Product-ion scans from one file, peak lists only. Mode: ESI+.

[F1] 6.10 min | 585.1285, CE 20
116.986 12
134.997 14
219.033 13
237.044 27
239.023 27
255.054 3
257.034 20
281.034 100
299.044 34
341.070 4
343.049 5
361.060 3
403.070 58
421.081 14

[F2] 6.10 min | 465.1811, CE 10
55.943 3
98.060 15
106.941 3
130.861 3
164.038 41
183.056 3
205.098 7
253.227 3
261.091 100
289.070 3
322.163 3
333.088 6
385.072 5
386.022 3

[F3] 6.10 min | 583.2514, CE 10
67.949 2
77.000 3
106.873 2
127.138 2
144.040 3
178.230 3
188.071 7
205.098 100
243.305 2
348.069 3
387.914 3
453.793 3
480.038 2
531.093 2

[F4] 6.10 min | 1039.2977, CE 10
89.035 3
89.899 2
99.976 2
164.074 3
205.097 50
233.990 3
409.187 100
474.406 3
480.363 3
622.199 7
683.527 3
854.975 3
937.383 3
948.068 3

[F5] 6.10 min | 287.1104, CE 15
165.025 22
171.033 4
183.036 21
189.043 27
199.006 11
207.054 8
212.111 13
217.038 5
224.986 4
245.051 10
259.049 7
264.005 3
269.095 13
287.110 100

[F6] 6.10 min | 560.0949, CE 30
206.013 21
215.997 17
224.023 29
234.008 19
248.024 23
260.023 16
266.034 11
276.018 100
284.024 21
294.029 27
302.034 11
304.013 44
322.024 29
402.073 13

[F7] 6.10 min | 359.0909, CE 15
116.071 84
165.091 6
183.113 22
216.033 13
238.071 26
252.990 10
262.018 5
279.134 6
299.037 32
299.092 19
317.047 4
317.102 13
344.010 4
359.091 100

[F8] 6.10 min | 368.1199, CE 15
192.065 11
206.985 9
221.001 8
230.101 6
234.980 9
236.078 100
237.018 8
252.990 25
263.011 10
264.006 21
324.043 70
326.973 9
327.969 16
350.142 12

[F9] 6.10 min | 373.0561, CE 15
130.050 100
135.047 6
152.074 9
162.022 15
178.227 7
196.042 11
197.046 12
197.081 17
221.989 10
226.002 11
244.013 9
257.033 7
312.998 7
331.009 9

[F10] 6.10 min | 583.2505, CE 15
105.946 2
132.045 3
157.036 3
188.071 14
205.098 100
310.179 2
348.069 4
379.298 3
381.774 2
408.065 3
432.922 3
473.028 2
501.088 3
516.296 3

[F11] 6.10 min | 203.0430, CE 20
118.978 3
132.970 4
133.975 20
136.986 3
161.096 4
161.986 4
170.995 3
175.087 4
179.996 100
180.977 3
184.965 3
185.133 3
198.006 9
203.043 8

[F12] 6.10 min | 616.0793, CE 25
239.022 5
269.974 29
274.990 10
281.033 15
287.985 100
299.043 6
305.995 20
312.054 7
336.990 5
354.065 23
372.021 6
372.075 7
390.032 7
403.070 9

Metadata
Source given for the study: Homo sapiens
Study: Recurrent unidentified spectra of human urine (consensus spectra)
